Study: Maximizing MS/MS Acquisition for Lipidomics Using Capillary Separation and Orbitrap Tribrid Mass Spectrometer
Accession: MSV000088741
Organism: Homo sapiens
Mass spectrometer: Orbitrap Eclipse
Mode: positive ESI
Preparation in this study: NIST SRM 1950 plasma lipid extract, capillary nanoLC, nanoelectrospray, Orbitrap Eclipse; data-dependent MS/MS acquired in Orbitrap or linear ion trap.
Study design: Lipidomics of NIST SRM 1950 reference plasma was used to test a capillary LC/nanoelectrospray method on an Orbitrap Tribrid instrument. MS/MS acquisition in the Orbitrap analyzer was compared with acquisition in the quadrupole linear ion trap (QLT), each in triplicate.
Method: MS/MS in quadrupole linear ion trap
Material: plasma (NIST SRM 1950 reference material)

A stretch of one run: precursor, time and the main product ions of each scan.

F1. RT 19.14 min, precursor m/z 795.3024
<peaks>
184.1300 = 100.0
437.2950 = 39.8
123.0240 = 29.2
377.0511 = 27.0
612.5021 = 24.8
413.2700 = 24.2
81.1041 = 24.1
69.0671 = 24.1
102.0390 = 23.2
733.2480 = 22.0
</peaks>

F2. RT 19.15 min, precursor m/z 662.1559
<peaks>
619.9390 = 100.0
537.8771 = 99.7
510.7860 = 91.3
411.8130 = 77.9
495.8231 = 73.9
453.8040 = 64.8
183.9830 = 64.1
468.7390 = 42.3
81.0260 = 34.1
383.6690 = 31.5
</peaks>

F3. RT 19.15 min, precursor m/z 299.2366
<peaks>
56.9631 = 100.0
281.0731 = 89.7
95.0311 = 55.8
82.9860 = 54.5
81.1111 = 50.6
71.0260 = 43.1
109.0561 = 42.6
68.9961 = 42.6
283.1280 = 30.6
253.2320 = 28.6
</peaks>

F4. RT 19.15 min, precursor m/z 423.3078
<peaks>
367.2420 = 100.0
148.9290 = 84.2
405.3560 = 70.0
71.0160 = 42.5
69.0150 = 38.4
97.0431 = 37.6
109.0910 = 36.8
123.1060 = 34.1
150.0630 = 33.8
56.9950 = 33.0
</peaks>

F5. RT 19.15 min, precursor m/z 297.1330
<peaks>
226.9860 = 100.0
282.9661 = 79.0
56.9221 = 73.2
225.0381 = 53.9
81.0770 = 35.9
91.0920 = 35.2
73.0571 = 34.4
68.9891 = 34.0
281.2160 = 30.7
54.9510 = 30.2
</peaks>

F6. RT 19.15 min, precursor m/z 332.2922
<peaks>
148.9790 = 100.0
57.0110 = 54.2
95.0340 = 35.2
119.0160 = 30.9
99.0580 = 27.7
113.1330 = 22.8
111.0700 = 22.3
133.0280 = 20.9
222.9140 = 19.6
109.0980 = 18.6
</peaks>

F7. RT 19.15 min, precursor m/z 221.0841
<peaks>
148.9931 = 100.0
72.8961 = 18.0
91.0380 = 17.1
93.0700 = 13.6
208.9920 = 9.6
75.0370 = 6.7
56.9561 = 6.3
97.0550 = 5.0
181.0010 = 4.8
109.0661 = 4.8
</peaks>

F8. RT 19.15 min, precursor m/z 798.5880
<peaks>
149.0031 = 100.0
167.0260 = 26.5
184.0721 = 17.6
71.0460 = 13.7
279.1490 = 4.5
</peaks>

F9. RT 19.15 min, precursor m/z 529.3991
<peaks>
184.0580 = 100.0
104.1311 = 82.8
185.0470 = 28.6
512.4431 = 25.8
105.0471 = 15.4
418.2780 = 9.7
313.1960 = 7.8
474.2961 = 6.7
495.4471 = 4.5
86.0601 = 4.0
</peaks>

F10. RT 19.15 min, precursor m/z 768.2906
<peaks>
310.2751 = 100.0
184.0600 = 47.4
95.0460 = 19.9
109.0480 = 17.3
82.9570 = 15.0
97.0960 = 13.2
81.0950 = 10.0
111.1020 = 9.5
267.3360 = 6.9
292.2220 = 5.1
</peaks>

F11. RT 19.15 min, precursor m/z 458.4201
<peaks>
88.1251 = 100.0
159.0390 = 96.9
381.3110 = 78.2
127.1040 = 51.4
181.0570 = 27.3
203.0560 = 22.9
199.0641 = 21.8
402.2061 = 19.2
308.3200 = 15.2
108.9990 = 11.3
</peaks>

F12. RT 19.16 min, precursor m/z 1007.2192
<peaks>
384.7580 = 100.0
468.8270 = 80.1
552.9641 = 70.6
426.7670 = 69.3
356.7350 = 61.4
510.8800 = 55.4
525.9171 = 42.9
623.1160 = 35.4
441.7601 = 22.9
484.7010 = 18.4
</peaks>

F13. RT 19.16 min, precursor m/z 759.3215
<peaks>
286.3271 = 100.0
183.9780 = 65.9
742.3270 = 28.3
185.0130 = 9.8
299.0081 = 7.9
285.9561 = 6.0
280.9920 = 4.1
149.0360 = 3.9
86.0530 = 3.9
299.9000 = 3.8
</peaks>

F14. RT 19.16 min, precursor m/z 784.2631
<peaks>
184.0290 = 100.0
263.1990 = 38.7
307.3070 = 35.8
281.2461 = 21.7
185.1510 = 21.3
661.5960 = 20.8
262.2080 = 19.4
95.0741 = 18.4
138.0760 = 18.0
267.2530 = 17.5
</peaks>

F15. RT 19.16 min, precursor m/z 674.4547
<peaks>
156.0871 = 100.0
200.1481 = 80.6
100.1350 = 42.3
142.1171 = 31.9
170.1461 = 21.8
138.1440 = 10.8
72.0761 = 4.8
80.9940 = 4.8
574.3510 = 4.5
116.1001 = 4.0
</peaks>

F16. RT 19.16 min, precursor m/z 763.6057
<peaks>
763.5970 = 100.0
393.3380 = 75.1
184.0371 = 16.4
745.4440 = 9.9
327.2640 = 9.7
534.0051 = 6.4
406.8971 = 5.8
457.4880 = 4.9
668.2971 = 4.8
323.1920 = 4.8
</peaks>

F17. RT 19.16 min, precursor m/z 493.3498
<peaks>
102.1240 = 100.0
103.0461 = 28.8
475.4540 = 4.4
457.3990 = 4.1
364.2121 = 3.5
</peaks>

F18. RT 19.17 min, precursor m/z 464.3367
<peaks>
148.9510 = 100.0
361.0350 = 59.1
431.0120 = 26.5
166.9330 = 23.0
71.0250 = 19.1
358.9691 = 15.3
72.9881 = 9.8
56.9800 = 9.7
102.0911 = 8.2
359.9750 = 7.3
</peaks>

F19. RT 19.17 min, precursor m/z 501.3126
<peaks>
445.2791 = 100.0
389.1880 = 83.6
333.2080 = 31.2
158.9731 = 17.6
73.9891 = 7.7
381.1230 = 6.6
483.2940 = 6.1
277.0530 = 5.3
</peaks>

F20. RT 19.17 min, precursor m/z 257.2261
<peaks>
56.9981 = 100.0
257.2231 = 69.1
201.0910 = 28.9
133.0930 = 8.1
95.0670 = 7.9
108.0770 = 7.7
159.0980 = 7.5
145.1121 = 7.4
109.1441 = 7.2
187.2001 = 5.7
</peaks>

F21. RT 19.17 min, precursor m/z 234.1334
<peaks>
173.0060 = 100.0
155.0380 = 67.8
217.0380 = 64.8
111.0160 = 60.7
54.9120 = 19.5
56.9750 = 14.8
199.0281 = 14.6
101.0261 = 14.1
88.9950 = 11.3
82.9970 = 10.9
</peaks>

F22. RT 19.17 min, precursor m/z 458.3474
<peaks>
225.0650 = 100.0
298.9691 = 90.4
199.1010 = 83.6
403.2650 = 74.0
221.0551 = 66.7
149.0531 = 61.6
239.0770 = 61.2
347.2570 = 54.2
158.9771 = 53.1
381.3040 = 48.7
</peaks>

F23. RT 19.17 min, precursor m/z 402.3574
<peaks>
98.9901 = 100.0
225.0560 = 94.5
295.0800 = 60.1
239.0710 = 56.6
221.0981 = 47.1
298.9880 = 28.3
149.0220 = 23.3
313.0660 = 19.0
166.9960 = 14.0
227.0381 = 13.5
</peaks>

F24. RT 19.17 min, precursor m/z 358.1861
<peaks>
99.0900 = 100.0
269.1430 = 15.6
114.9690 = 6.6
54.9500 = 5.4
225.0780 = 3.8
56.9620 = 3.6
177.1110 = 3.5
81.0710 = 3.1
</peaks>

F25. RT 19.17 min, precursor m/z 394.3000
<peaks>
150.0330 = 100.0
150.9091 = 95.3
148.9760 = 75.2
56.9701 = 36.7
70.9930 = 31.1
151.9720 = 27.8
168.8970 = 12.5
85.0950 = 11.9
71.9960 = 11.9
89.1020 = 11.1
</peaks>

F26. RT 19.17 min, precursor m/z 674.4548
<peaks>
156.0670 = 100.0
200.2251 = 69.8
100.0721 = 45.0
142.0300 = 32.9
157.0871 = 31.2
201.1480 = 31.1
170.1221 = 19.8
143.1091 = 8.8
81.0781 = 6.8
101.0311 = 6.5
</peaks>

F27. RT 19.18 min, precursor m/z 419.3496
<peaks>
149.0420 = 100.0
71.0711 = 78.5
85.1090 = 50.3
363.2491 = 42.7
56.9380 = 40.9
307.0820 = 25.7
401.3580 = 21.1
251.0380 = 9.0
123.0950 = 6.8
81.0530 = 6.4
</peaks>

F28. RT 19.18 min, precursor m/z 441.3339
<peaks>
159.0251 = 100.0
381.3300 = 94.9
99.0220 = 94.8
181.0870 = 56.4
385.2390 = 49.1
265.2801 = 45.9
95.0930 = 42.5
352.1211 = 40.1
341.3280 = 37.3
56.9151 = 33.2
</peaks>

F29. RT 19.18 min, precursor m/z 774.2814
<peaks>
311.2570 = 100.0
310.2440 = 50.3
109.0731 = 15.4
83.0510 = 13.3
97.0900 = 12.2
81.0001 = 11.1
184.1140 = 10.2
102.0911 = 9.6
250.2371 = 9.0
110.0790 = 8.2
</peaks>

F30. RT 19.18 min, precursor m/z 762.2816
<peaks>
184.0480 = 100.0
746.5851 = 61.1
111.0491 = 55.0
581.4020 = 41.4
424.2580 = 37.0
746.0450 = 36.7
98.0851 = 28.9
704.4670 = 24.3
436.9001 = 24.0
336.9700 = 23.6
</peaks>

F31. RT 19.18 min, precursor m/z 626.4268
<peaks>
368.3100 = 100.0
239.0370 = 63.9
225.0381 = 46.8
227.0540 = 40.4
221.0340 = 37.7
436.4710 = 37.4
297.0790 = 33.1
299.0561 = 29.6
223.0541 = 28.0
123.1480 = 28.0
</peaks>

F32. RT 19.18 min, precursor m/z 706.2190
<peaks>
490.0580 = 100.0
184.1290 = 62.9
688.2720 = 33.1
534.0840 = 32.6
68.9800 = 19.7
228.1721 = 13.9
97.1120 = 12.8
111.1140 = 12.2
83.0151 = 10.5
644.3000 = 10.4
</peaks>

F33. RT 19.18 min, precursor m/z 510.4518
<peaks>
184.0331 = 100.0
85.0590 = 62.2
492.4930 = 23.5
475.4441 = 17.7
492.1240 = 15.6
493.5270 = 14.1
109.0660 = 10.7
451.4241 = 10.6
123.1250 = 10.6
327.1431 = 10.5
</peaks>

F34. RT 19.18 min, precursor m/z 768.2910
<peaks>
184.0410 = 100.0
311.3130 = 16.9
413.3321 = 14.5
310.2900 = 13.6
185.1200 = 13.4
95.0670 = 6.0
269.2170 = 6.0
81.0381 = 5.7
379.0830 = 5.6
109.1030 = 5.3
</peaks>

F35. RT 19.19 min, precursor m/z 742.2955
<peaks>
287.3091 = 100.0
286.2960 = 65.2
184.0600 = 11.0
327.1860 = 4.3
510.7920 = 3.0
</peaks>

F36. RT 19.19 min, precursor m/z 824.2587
<peaks>
184.0150 = 100.0
185.0911 = 21.4
567.6660 = 16.6
624.1661 = 13.6
568.1581 = 11.4
86.0510 = 9.6
449.2901 = 9.6
341.3241 = 9.6
557.3500 = 7.4
228.0911 = 7.1
</peaks>

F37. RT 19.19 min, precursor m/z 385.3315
<peaks>
225.0201 = 100.0
385.3360 = 53.2
238.9620 = 49.4
221.0890 = 32.9
298.9580 = 25.5
148.9970 = 18.9
227.0670 = 17.2
72.9811 = 16.9
91.0760 = 16.8
167.0130 = 14.7
</peaks>

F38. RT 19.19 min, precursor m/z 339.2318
<peaks>
283.1860 = 100.0
56.9951 = 29.5
69.0170 = 28.6
174.9940 = 25.5
97.0561 = 24.5
83.0640 = 24.3
184.9990 = 20.0
189.0280 = 19.4
321.2550 = 19.3
81.0551 = 16.6
</peaks>

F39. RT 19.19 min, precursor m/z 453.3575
<peaks>
417.3651 = 100.0
67.0390 = 73.4
95.1080 = 55.3
397.3850 = 48.0
85.0070 = 42.0
435.3790 = 36.1
71.0360 = 34.2
57.0030 = 31.2
113.0630 = 30.0
81.0470 = 29.0
</peaks>

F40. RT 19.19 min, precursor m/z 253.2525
<peaks>
197.1070 = 100.0
57.0080 = 88.8
98.9651 = 81.4
109.0980 = 71.4
81.0751 = 67.5
95.1050 = 66.0
141.0220 = 61.5
123.1050 = 53.0
85.0191 = 49.5
69.0270 = 48.2
</peaks>

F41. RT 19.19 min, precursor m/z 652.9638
<peaks>
581.3051 = 100.0
553.9310 = 57.7
637.3860 = 47.2
511.9200 = 42.9
525.1690 = 35.7
585.8370 = 25.5
469.8871 = 24.2
526.9560 = 21.6
385.8390 = 12.4
427.8011 = 10.8
</peaks>

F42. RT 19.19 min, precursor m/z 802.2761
<peaks>
280.2350 = 100.0
306.2940 = 41.1
784.2720 = 12.6
324.3410 = 12.1
138.0960 = 11.5
184.1270 = 10.1
95.0570 = 9.4
263.3230 = 8.6
262.3070 = 8.1
245.2210 = 5.8
</peaks>

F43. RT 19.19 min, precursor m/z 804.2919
<peaks>
414.2761 = 100.0
413.3270 = 85.1
280.2740 = 50.2
184.0590 = 42.7
308.3020 = 28.8
282.2241 = 25.5
326.2480 = 23.0
290.3170 = 16.1
154.1291 = 12.8
81.0910 = 11.0
</peaks>

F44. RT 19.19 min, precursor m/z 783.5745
<peaks>
184.0661 = 100.0
393.3460 = 46.9
413.4580 = 11.8
413.1470 = 10.6
185.1910 = 8.8
184.8770 = 7.4
301.2600 = 3.7
600.5110 = 3.5
146.8790 = 3.1
</peaks>

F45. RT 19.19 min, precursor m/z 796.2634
<peaks>
184.0240 = 100.0
613.4070 = 45.1
737.6540 = 14.3
613.8281 = 13.0
737.3420 = 12.2
778.5490 = 8.0
86.1001 = 7.6
300.2671 = 5.7
185.0360 = 5.5
102.1370 = 4.9
</peaks>

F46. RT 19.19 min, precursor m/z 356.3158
<peaks>
72.0111 = 100.0
286.0221 = 92.4
56.9921 = 66.8
73.0320 = 63.1
91.0940 = 63.1
284.9360 = 38.6
71.0380 = 28.3
74.0781 = 25.2
104.0561 = 24.0
97.0720 = 21.3
</peaks>

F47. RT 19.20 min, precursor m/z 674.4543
<peaks>
156.0730 = 100.0
157.1620 = 58.8
100.0550 = 49.3
200.1760 = 48.7
201.2140 = 40.9
142.1170 = 37.6
184.0750 = 37.6
170.1340 = 22.6
202.1550 = 14.7
171.1710 = 14.5
</peaks>

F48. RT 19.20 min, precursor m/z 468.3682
<peaks>
202.0780 = 100.0
368.3930 = 17.7
141.0350 = 16.8
123.0650 = 5.3
93.0841 = 5.1
184.1120 = 4.0
328.3890 = 3.7
104.1240 = 3.1
</peaks>

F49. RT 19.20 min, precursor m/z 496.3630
<peaks>
184.0760 = 100.0
104.1040 = 68.4
478.3481 = 16.6
396.4651 = 10.1
100.1001 = 6.2
182.1391 = 4.9
313.2961 = 3.0
</peaks>

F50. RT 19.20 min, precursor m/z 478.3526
<peaks>
88.0611 = 100.0
311.3240 = 15.1
355.0830 = 10.8
299.0400 = 8.4
371.1050 = 6.7
297.2080 = 6.1
223.0291 = 5.9
225.0981 = 5.4
239.0540 = 5.2
301.1180 = 4.4
</peaks>

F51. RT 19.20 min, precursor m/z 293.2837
<peaks>
221.1380 = 100.0
57.0230 = 53.1
160.9900 = 48.2
203.0880 = 33.1
122.9960 = 21.7
276.2370 = 21.1
165.0441 = 19.6
85.0780 = 19.5
95.0930 = 18.6
124.0370 = 17.6
</peaks>

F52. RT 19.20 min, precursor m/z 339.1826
<peaks>
283.1771 = 100.0
97.1270 = 24.9
83.0520 = 24.5
68.9751 = 24.3
188.9711 = 22.7
95.1191 = 21.4
174.9940 = 21.1
184.9431 = 19.0
321.2310 = 16.8
70.9621 = 15.1
</peaks>

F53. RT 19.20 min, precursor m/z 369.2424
<peaks>
299.0120 = 100.0
149.0170 = 80.7
167.0260 = 77.3
327.0911 = 30.0
56.9981 = 19.5
313.2031 = 15.9
281.1060 = 15.2
257.1111 = 11.8
95.0630 = 6.9
91.0860 = 6.5
</peaks>

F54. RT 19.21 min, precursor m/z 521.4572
<peaks>
184.0350 = 100.0
185.0401 = 31.4
332.3620 = 30.7
234.0891 = 23.3
486.5280 = 21.6
503.2210 = 17.2
105.0050 = 16.8
503.6130 = 13.4
123.1090 = 6.9
80.9991 = 5.1
</peaks>

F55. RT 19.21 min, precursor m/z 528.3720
<peaks>
183.9610 = 100.0
244.9610 = 59.8
102.1130 = 59.6
511.3730 = 31.6
342.3500 = 31.3
510.3411 = 25.0
164.9730 = 10.7
88.1130 = 9.2
83.0450 = 8.9
163.1390 = 8.5
</peaks>

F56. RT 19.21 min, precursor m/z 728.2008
<peaks>
184.0670 = 100.0
272.2680 = 31.4
169.0480 = 17.1
428.1860 = 16.5
255.0500 = 16.3
327.2790 = 15.9
256.9420 = 15.0
341.2200 = 14.9
555.0740 = 14.5
511.1190 = 14.1
</peaks>

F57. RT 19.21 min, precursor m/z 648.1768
<peaks>
188.1220 = 100.0
184.0790 = 39.8
109.1211 = 3.5
</peaks>

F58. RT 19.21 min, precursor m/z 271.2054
<peaks>
142.1100 = 100.0
147.0720 = 68.7
56.9761 = 68.3
95.0340 = 54.8
88.0820 = 50.9
215.1440 = 45.5
109.0190 = 44.3
83.0310 = 43.5
253.1540 = 40.6
187.1481 = 39.0
</peaks>

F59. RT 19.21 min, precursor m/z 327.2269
<peaks>
239.0750 = 100.0
221.0640 = 97.4
225.0341 = 36.9
98.9501 = 21.5
56.9900 = 15.4
91.0740 = 10.8
84.9980 = 10.7
62.0030 = 9.2
234.0460 = 8.9
81.0751 = 8.6
</peaks>

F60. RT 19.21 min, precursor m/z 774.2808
<peaks>
476.0410 = 100.0
520.0291 = 89.7
184.0220 = 17.3
758.4250 = 15.1
97.0980 = 12.8
510.9261 = 12.1
294.2110 = 11.6
83.0530 = 11.1
69.0070 = 8.7
311.3670 = 8.1
</peaks>
